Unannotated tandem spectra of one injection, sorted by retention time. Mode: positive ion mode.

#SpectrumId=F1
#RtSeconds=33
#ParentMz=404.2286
84.081 (231)
86.094 (98)
110.071 (306)
130.051 (124)
147.076 (339)
227.103 (109)
231.124 (173)
244.131 (1000)
245.131 (129)
266.164 (105)
317.199 (200)
331.197 (91)
395.715 (82)
404.230 (241)

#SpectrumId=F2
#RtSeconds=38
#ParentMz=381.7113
84.080 (91)
91.054 (151)
101.070 (43)
119.049 (147)
129.102 (291)
136.076 (1000)
137.079 (95)
147.044 (96)
181.097 (151)
215.139 (202)
239.151 (82)
240.134 (122)
292.130 (79)
343.234 (50)

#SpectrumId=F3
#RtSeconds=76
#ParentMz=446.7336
84.081 (709)
104.055 (151)
120.079 (224)
129.101 (214)
147.113 (145)
187.107 (125)
244.170 (453)
311.157 (135)
406.215 (143)
414.734 (242)
415.234 (137)
415.739 (156)
438.218 (351)
446.734 (1000)

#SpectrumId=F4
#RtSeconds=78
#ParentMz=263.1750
86.097 (813)
110.073 (107)
129.101 (80)
130.082 (117)
147.115 (94)
157.136 (1000)
171.114 (97)
185.130 (80)
186.138 (87)
195.114 (83)
203.083 (79)
244.169 (700)
245.094 (374)
247.152 (105)

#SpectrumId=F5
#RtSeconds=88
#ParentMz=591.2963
84.078 (80)
110.072 (371)
129.102 (127)
138.067 (75)
178.130 (100)
185.094 (112)
223.157 (308)
235.095 (85)
251.149 (149)
332.116 (78)
332.148 (440)
333.156 (94)
425.727 (74)
591.296 (1000)

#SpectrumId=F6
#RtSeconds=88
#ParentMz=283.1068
84.084 (123)
86.096 (168)
103.059 (155)
104.059 (136)
109.098 (114)
110.068 (182)
112.078 (127)
113.070 (150)
133.068 (146)
180.110 (155)
215.128 (159)
225.122 (146)
281.069 (186)
283.109 (1000)

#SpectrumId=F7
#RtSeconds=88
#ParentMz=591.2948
110.071 (425)
157.098 (89)
178.136 (232)
223.156 (280)
235.093 (81)
240.134 (110)
251.147 (145)
261.126 (74)
332.144 (317)
333.146 (64)
474.251 (65)
517.765 (75)
582.287 (89)
591.297 (1000)

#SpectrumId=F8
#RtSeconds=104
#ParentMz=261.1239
84.082 (134)
86.096 (179)
107.048 (354)
119.049 (327)
130.058 (134)
131.097 (113)
136.076 (476)
154.063 (182)
155.081 (176)
219.108 (182)
233.129 (327)
244.164 (176)
259.154 (116)
261.126 (1000)

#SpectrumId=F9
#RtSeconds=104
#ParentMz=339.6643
110.068 (150)
130.049 (224)
147.076 (460)
179.091 (144)
189.065 (161)
193.074 (360)
207.087 (238)
235.085 (1000)
244.127 (388)
271.077 (224)
304.105 (238)
315.064 (745)
316.067 (169)
322.117 (670)

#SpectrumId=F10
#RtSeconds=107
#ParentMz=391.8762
84.081 (1000)
86.094 (778)
101.105 (267)
102.057 (218)
110.070 (203)
129.101 (553)
135.054 (177)
157.100 (229)
159.095 (188)
181.097 (173)
217.115 (425)
246.118 (207)
274.121 (229)
380.204 (195)

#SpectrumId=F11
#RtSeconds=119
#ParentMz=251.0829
83.059 (75)
84.081 (96)
86.099 (117)
91.053 (203)
120.086 (85)
138.058 (82)
143.120 (96)
161.088 (89)
185.058 (82)
207.108 (103)
210.115 (107)
223.155 (96)
244.146 (82)
251.085 (1000)

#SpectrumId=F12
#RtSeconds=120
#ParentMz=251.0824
84.079 (164)
95.060 (76)
129.094 (120)
161.037 (95)
182.070 (120)
184.134 (120)
190.081 (135)
191.110 (91)
204.937 (120)
207.147 (95)
209.230 (98)
212.057 (84)
223.166 (91)
251.085 (1000)

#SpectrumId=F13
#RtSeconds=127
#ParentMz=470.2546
84.080 (41)
123.091 (93)
130.050 (74)
147.077 (182)
151.086 (105)
153.139 (84)
181.135 (411)
182.139 (42)
199.089 (145)
209.129 (135)
227.084 (179)
244.128 (1000)
245.131 (131)
452.253 (78)

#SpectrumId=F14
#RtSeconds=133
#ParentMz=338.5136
84.081 (372)
110.071 (1000)
120.080 (138)
129.102 (215)
130.085 (124)
147.113 (254)
217.134 (108)
226.128 (159)
226.153 (114)
240.128 (108)
244.166 (696)
266.160 (106)
274.154 (82)
312.153 (114)

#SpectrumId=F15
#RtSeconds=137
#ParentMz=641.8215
110.071 (126)
166.060 (76)
207.125 (82)
217.118 (298)
235.120 (186)
269.108 (318)
314.172 (1000)
315.174 (134)
380.172 (74)
397.167 (220)
485.242 (170)
485.741 (97)
533.766 (91)
641.822 (524)

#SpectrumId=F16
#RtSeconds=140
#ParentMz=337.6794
84.044 (79)
130.049 (177)
136.075 (132)
143.118 (722)
144.121 (45)
147.077 (233)
171.113 (160)
227.103 (123)
233.128 (208)
244.130 (1000)
245.132 (95)
261.124 (162)
268.168 (49)

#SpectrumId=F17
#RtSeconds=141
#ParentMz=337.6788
84.044 (79)
130.049 (169)
136.076 (102)
143.118 (673)
144.120 (46)
147.077 (211)
171.112 (141)
227.103 (116)
233.128 (197)
244.129 (1000)
245.132 (97)
261.123 (151)
268.166 (51)

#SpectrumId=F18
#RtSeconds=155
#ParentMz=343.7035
112.086 (114)
120.080 (91)
127.087 (81)
142.098 (398)
155.082 (66)
156.095 (171)
169.109 (159)
186.136 (115)
197.104 (82)
214.130 (306)
217.134 (57)
229.155 (1000)
230.159 (115)
311.184 (95)

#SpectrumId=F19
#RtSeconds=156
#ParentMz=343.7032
86.096 (124)
112.087 (239)
116.072 (130)
120.080 (167)
127.087 (151)
142.097 (296)
156.094 (223)
169.108 (246)
183.151 (118)
186.135 (227)
197.103 (130)
214.130 (356)
229.155 (1000)
230.158 (130)

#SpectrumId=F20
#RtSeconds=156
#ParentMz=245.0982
98.047 (137)
103.042 (27)
120.066 (590)
121.068 (36)
153.046 (62)
154.055 (329)
155.058 (26)
172.092 (52)
217.107 (95)
245.098 (1000)

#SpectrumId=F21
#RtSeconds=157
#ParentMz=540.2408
86.086 (286)
141.085 (114)
155.098 (169)
183.090 (75)
183.127 (204)
195.088 (76)
200.115 (751)
201.115 (88)
211.118 (83)
215.112 (1000)
216.114 (132)
228.106 (192)
308.156 (107)
417.689 (92)

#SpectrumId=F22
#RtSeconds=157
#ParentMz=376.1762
86.084 (68)
116.056 (42)
120.066 (352)
217.106 (211)
229.126 (1000)
230.129 (106)
245.098 (179)
376.177 (319)

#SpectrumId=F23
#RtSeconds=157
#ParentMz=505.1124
86.064 (66)
136.025 (181)
229.070 (1000)
230.028 (197)
230.072 (116)
249.067 (115)

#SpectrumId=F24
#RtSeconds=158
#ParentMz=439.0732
86.053 (414)
98.011 (44)
116.012 (289)
183.059 (423)
184.060 (42)
211.040 (1000)
212.044 (102)
213.054 (58)
229.041 (344)
324.067 (513)
325.067 (57)
326.045 (346)
327.045 (53)
439.072 (608)

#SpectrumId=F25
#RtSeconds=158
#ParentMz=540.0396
86.054 (224)
141.033 (80)
155.041 (143)
183.021 (73)
183.058 (195)
200.040 (556)
201.030 (68)
211.039 (105)
215.032 (1000)
216.036 (121)
228.021 (141)
308.044 (63)
316.027 (60)
409.040 (60)

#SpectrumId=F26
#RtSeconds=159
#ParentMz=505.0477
86.053 (194)
132.995 (54)
136.007 (314)
169.050 (61)
212.985 (62)
215.032 (77)
226.007 (150)
229.040 (1000)
229.999 (499)
230.041 (140)
231.002 (64)
249.036 (83)
277.018 (55)
339.038 (54)

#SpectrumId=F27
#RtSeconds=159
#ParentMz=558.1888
171.107 (41)
263.074 (303)
264.077 (41)
360.102 (1000)
361.105 (216)

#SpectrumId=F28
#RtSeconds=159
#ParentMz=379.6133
84.023 (275)
102.029 (536)
118.057 (1000)
120.051 (564)
143.082 (657)
171.070 (525)
199.059 (285)
217.079 (956)
227.046 (738)
229.061 (333)
245.067 (839)
268.099 (513)
326.089 (253)
344.096 (875)

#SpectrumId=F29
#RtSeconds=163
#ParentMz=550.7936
120.082 (52)
136.076 (268)
155.082 (168)
183.149 (91)
213.088 (99)
217.134 (152)
230.114 (1000)
231.117 (117)
235.145 (161)
245.129 (93)
263.140 (92)
337.224 (134)
365.220 (174)
366.221 (52)

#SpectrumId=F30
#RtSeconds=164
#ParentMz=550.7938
120.080 (66)
127.087 (74)
136.076 (313)
155.082 (224)
183.151 (104)
213.089 (103)
217.133 (154)
230.114 (1000)
231.116 (117)
235.146 (169)
245.129 (107)
263.141 (87)
337.225 (153)
365.220 (199)

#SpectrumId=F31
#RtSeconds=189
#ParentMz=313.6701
86.094 (185)
116.071 (485)
120.078 (107)
160.050 (121)
178.061 (456)
179.066 (91)
183.155 (137)
206.059 (488)
207.060 (53)
217.077 (91)
255.120 (68)
273.136 (1000)
274.137 (154)
301.133 (616)

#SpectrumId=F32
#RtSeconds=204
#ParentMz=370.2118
165.141 (106)
178.062 (868)
183.146 (121)
189.046 (121)
193.130 (98)
206.057 (583)
210.139 (118)
229.157 (351)
243.970 (124)
273.135 (1000)
301.131 (658)
305.036 (261)
318.999 (101)
328.148 (103)

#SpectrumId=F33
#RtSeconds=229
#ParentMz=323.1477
84.956 (116)
86.096 (116)
98.947 (124)
148.908 (129)
170.990 (124)
207.115 (124)
217.080 (116)
222.089 (142)
228.065 (116)
256.973 (107)
294.086 (129)
317.001 (172)
317.098 (202)
323.146 (1000)

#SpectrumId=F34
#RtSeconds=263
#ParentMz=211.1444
86.093 (57)
90.903 (35)
98.058 (56)
114.073 (40)
114.096 (57)
137.072 (49)
138.125 (59)
165.970 (59)
166.119 (39)
166.954 (35)
168.137 (37)
183.146 (135)
194.113 (35)
211.147 (1000)

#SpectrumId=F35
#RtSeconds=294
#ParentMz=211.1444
86.078 (55)
86.097 (194)
98.060 (29)
114.088 (87)
124.049 (33)
130.926 (35)
154.075 (164)
155.156 (36)
165.126 (23)
183.145 (74)
185.093 (26)
185.157 (35)
188.927 (39)
211.146 (1000)

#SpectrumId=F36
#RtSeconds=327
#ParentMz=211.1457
86.099 (441)
97.067 (46)
98.988 (60)
107.073 (48)
110.063 (40)
125.072 (46)
138.132 (34)
154.073 (132)
155.160 (40)
171.082 (72)
183.131 (54)
183.155 (28)
194.120 (48)
211.147 (1000)

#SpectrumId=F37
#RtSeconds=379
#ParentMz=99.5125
87.002 (117)
88.004 (152)
97.010 (1000)
99.511 (198)

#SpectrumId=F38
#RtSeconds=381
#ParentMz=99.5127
88.005 (339)
89.002 (339)
97.009 (500)
98.008 (1000)

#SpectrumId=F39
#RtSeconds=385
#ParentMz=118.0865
76.932 (385)
93.957 (229)
94.942 (1000)
97.011 (376)
98.953 (193)
105.937 (239)
106.013 (184)
115.017 (294)

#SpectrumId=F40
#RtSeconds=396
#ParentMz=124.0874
102.960 (57)
106.073 (176)
124.089 (1000)

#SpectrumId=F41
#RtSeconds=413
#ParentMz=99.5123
88.524 (271)
89.003 (178)
90.001 (224)
95.509 (318)
97.010 (1000)
99.512 (589)

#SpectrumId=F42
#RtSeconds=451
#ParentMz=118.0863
76.932 (103)
118.086 (1000)

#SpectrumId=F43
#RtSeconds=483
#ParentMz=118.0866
94.943 (40)
118.086 (1000)

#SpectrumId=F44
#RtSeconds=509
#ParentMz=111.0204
88.005 (431)
89.002 (94)
96.071 (88)
96.876 (69)
97.009 (1000)
98.008 (116)
98.896 (103)
106.015 (650)
107.016 (78)

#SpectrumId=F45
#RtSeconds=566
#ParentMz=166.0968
99.091 (86)
103.053 (113)
107.057 (152)
120.081 (743)
124.084 (494)
125.090 (93)
139.122 (113)
151.053 (125)
166.099 (1000)

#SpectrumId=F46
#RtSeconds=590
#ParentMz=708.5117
251.048 (66)
327.079 (176)
328.077 (55)
439.203 (281)
440.206 (78)
495.267 (428)
496.267 (111)
551.329 (113)
607.393 (271)
608.389 (117)
663.453 (1000)
664.458 (461)
665.465 (91)
708.510 (84)

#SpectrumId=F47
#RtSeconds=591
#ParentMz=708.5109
251.047 (60)
327.078 (137)
383.142 (109)
439.204 (200)
440.208 (70)
495.266 (354)
496.270 (103)
551.329 (106)
607.392 (213)
608.396 (96)
663.452 (1000)
664.456 (387)
665.462 (99)
708.512 (70)

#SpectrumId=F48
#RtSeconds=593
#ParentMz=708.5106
251.046 (126)
327.077 (372)
328.079 (85)
383.140 (160)
439.204 (424)
440.204 (115)
495.266 (812)
496.272 (212)
551.328 (193)
607.388 (225)
608.391 (76)
663.453 (1000)
664.457 (398)
708.511 (80)

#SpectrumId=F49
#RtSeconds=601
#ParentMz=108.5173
78.999 (104)
79.998 (107)
86.006 (87)
87.004 (315)
88.003 (352)
91.940 (70)
95.013 (248)
96.011 (543)
97.008 (970)
98.015 (174)
100.010 (94)
105.013 (164)
106.015 (1000)
107.016 (74)

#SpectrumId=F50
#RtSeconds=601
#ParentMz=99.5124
74.938 (52)
87.005 (121)
87.885 (48)
88.004 (227)
89.003 (82)
92.946 (50)
97.009 (1000)
98.007 (141)

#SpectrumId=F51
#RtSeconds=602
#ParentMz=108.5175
77.000 (43)
86.008 (67)
87.004 (831)
95.012 (80)
96.009 (1000)
97.009 (340)
98.012 (89)
105.016 (195)
106.015 (143)

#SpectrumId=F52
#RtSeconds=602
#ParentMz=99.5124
78.999 (126)
87.004 (137)
88.005 (228)
89.007 (41)
96.008 (186)
97.009 (1000)
98.007 (170)

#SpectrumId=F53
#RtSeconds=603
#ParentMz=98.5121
74.937 (58)
81.937 (49)
87.003 (1000)
89.001 (99)
95.012 (221)
95.031 (97)
96.009 (806)
97.007 (221)

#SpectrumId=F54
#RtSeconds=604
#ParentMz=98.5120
87.003 (1000)
90.947 (112)
95.010 (97)
96.010 (986)
97.010 (193)

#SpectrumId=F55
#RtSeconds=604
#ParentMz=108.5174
86.007 (60)
87.004 (695)
95.009 (128)
96.009 (1000)
105.013 (148)

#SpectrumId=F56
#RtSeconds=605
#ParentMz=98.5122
87.005 (1000)
90.949 (50)
95.012 (74)
96.009 (805)
97.011 (113)

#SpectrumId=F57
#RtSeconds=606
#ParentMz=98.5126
87.005 (746)
90.949 (48)
95.012 (56)
96.010 (1000)
97.009 (106)

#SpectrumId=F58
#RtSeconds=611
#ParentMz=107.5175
86.005 (1000)
87.004 (350)
88.933 (130)
90.948 (305)
94.053 (114)
95.012 (455)
96.009 (724)
97.006 (110)
97.950 (102)
98.020 (94)
98.947 (94)
99.948 (110)
104.020 (130)
105.004 (102)

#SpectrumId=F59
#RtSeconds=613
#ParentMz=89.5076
87.004 (1000)

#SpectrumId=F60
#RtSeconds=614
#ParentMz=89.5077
77.998 (41)
86.007 (76)
87.005 (1000)

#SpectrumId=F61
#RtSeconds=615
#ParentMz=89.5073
77.998 (86)
86.005 (52)
87.005 (1000)

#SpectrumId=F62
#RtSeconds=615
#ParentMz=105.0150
79.054 (500)
87.004 (690)
88.908 (429)
89.962 (619)
90.018 (714)
94.945 (524)
95.013 (666)
99.014 (1000)

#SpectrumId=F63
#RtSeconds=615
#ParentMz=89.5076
77.999 (48)
87.005 (1000)

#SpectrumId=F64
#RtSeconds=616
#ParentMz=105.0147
79.054 (1000)
81.014 (510)
88.922 (551)
89.881 (327)
90.098 (306)
90.120 (265)
97.012 (490)
103.020 (531)
103.055 (490)

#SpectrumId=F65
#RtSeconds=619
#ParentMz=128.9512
83.933 (156)
84.961 (148)
88.950 (195)
88.969 (398)
92.898 (156)
94.010 (227)
105.014 (250)
111.985 (203)
118.945 (86)
118.992 (156)
123.948 (156)
124.991 (203)
128.953 (1000)

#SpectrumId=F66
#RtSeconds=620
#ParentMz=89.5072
77.997 (73)
86.009 (69)
87.004 (1000)

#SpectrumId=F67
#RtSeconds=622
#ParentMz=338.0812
97.072 (59)
172.010 (68)
178.996 (73)
180.122 (57)
231.008 (62)
257.994 (59)
264.835 (61)
271.073 (274)
282.842 (59)
300.870 (71)
313.118 (66)
315.063 (1000)
321.081 (57)
331.127 (201)

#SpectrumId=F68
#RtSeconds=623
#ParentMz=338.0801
90.952 (120)
125.073 (164)
141.999 (160)
249.089 (142)
253.070 (127)
269.059 (142)
271.082 (444)
285.058 (131)
285.948 (120)
287.076 (160)
315.062 (1000)
331.118 (517)
332.123 (178)
333.093 (120)

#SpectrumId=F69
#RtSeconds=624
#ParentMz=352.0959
122.092 (155)
139.086 (140)
169.008 (197)
181.140 (212)
282.059 (129)
285.088 (322)
287.027 (216)
292.090 (167)
311.038 (140)
311.069 (265)
313.077 (151)
329.079 (1000)
330.090 (307)
331.094 (151)

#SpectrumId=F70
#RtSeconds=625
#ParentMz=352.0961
157.996 (94)
162.011 (100)
175.056 (106)
193.233 (106)
202.021 (120)
224.990 (88)
265.038 (109)
281.055 (135)
285.079 (117)
285.982 (88)
302.817 (109)
310.047 (91)
329.083 (1000)
330.085 (109)

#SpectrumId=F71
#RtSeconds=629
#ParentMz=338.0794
125.071 (245)
238.877 (167)
239.048 (199)
263.935 (167)
271.071 (185)
276.843 (157)
282.905 (176)
291.095 (194)
313.071 (347)
313.128 (153)
315.062 (1000)
331.115 (218)
332.118 (213)
333.078 (218)

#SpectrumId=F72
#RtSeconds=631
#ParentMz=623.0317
206.970 (226)
243.939 (395)
245.938 (1000)
246.919 (282)
247.935 (357)
289.943 (316)
331.947 (229)
351.955 (254)
393.971 (369)
475.988 (237)
477.989 (322)
540.003 (282)
558.021 (246)
623.034 (839)

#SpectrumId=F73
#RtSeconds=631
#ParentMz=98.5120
86.010 (135)
87.004 (402)
88.949 (70)
90.949 (98)
91.022 (127)
96.008 (1000)
97.010 (111)

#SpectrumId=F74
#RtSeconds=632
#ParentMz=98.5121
87.004 (1000)
87.056 (148)
88.954 (68)
90.945 (176)
95.010 (83)
95.969 (68)
96.010 (775)

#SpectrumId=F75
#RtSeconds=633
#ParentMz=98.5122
77.998 (96)
87.003 (344)
96.009 (1000)
98.513 (260)

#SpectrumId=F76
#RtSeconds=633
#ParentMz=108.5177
86.007 (89)
87.005 (644)
95.010 (73)
96.010 (1000)
105.013 (202)

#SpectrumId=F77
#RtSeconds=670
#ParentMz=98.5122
77.998 (149)
79.001 (145)
86.988 (136)
87.005 (624)
96.010 (1000)

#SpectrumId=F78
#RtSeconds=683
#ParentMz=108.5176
77.998 (102)
86.006 (304)
87.004 (536)
95.011 (193)
96.009 (1000)

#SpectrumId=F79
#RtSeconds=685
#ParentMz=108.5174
77.998 (70)
86.005 (73)
87.005 (367)
96.009 (1000)
99.947 (48)

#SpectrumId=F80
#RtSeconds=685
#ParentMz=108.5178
86.007 (148)
87.004 (871)
87.062 (87)
90.904 (65)
95.011 (46)
96.010 (1000)
105.015 (432)
107.017 (74)

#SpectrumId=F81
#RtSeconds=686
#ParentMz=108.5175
77.002 (55)
86.007 (207)
87.003 (629)
88.003 (51)
89.943 (53)
90.948 (47)
95.012 (133)
96.009 (1000)
97.010 (133)
99.013 (76)
105.015 (117)

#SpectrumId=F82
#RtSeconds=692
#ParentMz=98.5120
78.000 (263)
87.005 (767)
90.954 (139)
95.010 (120)
96.009 (1000)
97.012 (197)

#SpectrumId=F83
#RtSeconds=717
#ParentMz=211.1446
82.064 (47)
86.097 (237)
98.060 (36)
113.029 (54)
113.957 (20)
114.095 (89)
127.079 (31)
155.137 (42)
167.056 (22)
167.125 (33)
183.151 (83)
184.155 (42)
195.086 (47)
211.146 (1000)

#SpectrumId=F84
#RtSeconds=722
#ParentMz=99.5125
87.006 (63)
88.007 (123)
90.947 (46)
97.009 (1000)
97.064 (118)
98.006 (178)

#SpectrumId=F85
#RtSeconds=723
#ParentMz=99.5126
78.999 (159)
88.004 (318)
92.948 (87)
94.945 (63)
96.010 (75)
96.982 (82)
97.010 (1000)
98.008 (422)

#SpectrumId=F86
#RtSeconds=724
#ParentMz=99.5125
74.936 (71)
79.002 (179)
87.006 (65)
87.946 (74)
88.005 (358)
89.000 (133)
92.948 (62)
93.107 (114)
96.010 (278)
97.010 (1000)
98.006 (62)

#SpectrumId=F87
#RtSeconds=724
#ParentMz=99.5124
79.001 (72)
87.005 (265)
88.005 (416)
89.943 (81)
94.937 (63)
97.008 (1000)
97.071 (96)
98.005 (235)

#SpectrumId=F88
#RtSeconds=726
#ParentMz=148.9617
75.938 (183)
89.904 (139)
102.055 (139)
106.930 (96)
116.973 (1000)
117.978 (149)
122.959 (192)
123.965 (139)
124.013 (53)
148.961 (885)

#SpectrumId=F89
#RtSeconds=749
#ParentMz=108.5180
78.002 (156)
78.065 (76)
86.008 (179)
87.004 (986)
90.947 (94)
96.008 (1000)
99.948 (175)

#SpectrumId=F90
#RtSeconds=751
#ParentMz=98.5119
78.002 (55)
86.006 (80)
87.005 (753)
87.029 (72)
87.085 (60)
88.020 (52)
90.946 (63)
95.011 (68)
96.010 (1000)
97.009 (43)

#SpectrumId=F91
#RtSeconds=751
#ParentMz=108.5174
77.994 (58)
86.006 (58)
87.004 (932)
90.987 (66)
95.008 (103)
96.009 (1000)
104.037 (64)

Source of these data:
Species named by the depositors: Escherichia coli
Acquired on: maXis 4G
Study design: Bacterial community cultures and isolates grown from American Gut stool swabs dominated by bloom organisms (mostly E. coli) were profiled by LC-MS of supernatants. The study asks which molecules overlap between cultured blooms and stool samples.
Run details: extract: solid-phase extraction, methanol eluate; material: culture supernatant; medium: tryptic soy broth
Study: AMG Bloom Attack
Tags: bacteria, cultures, bloom
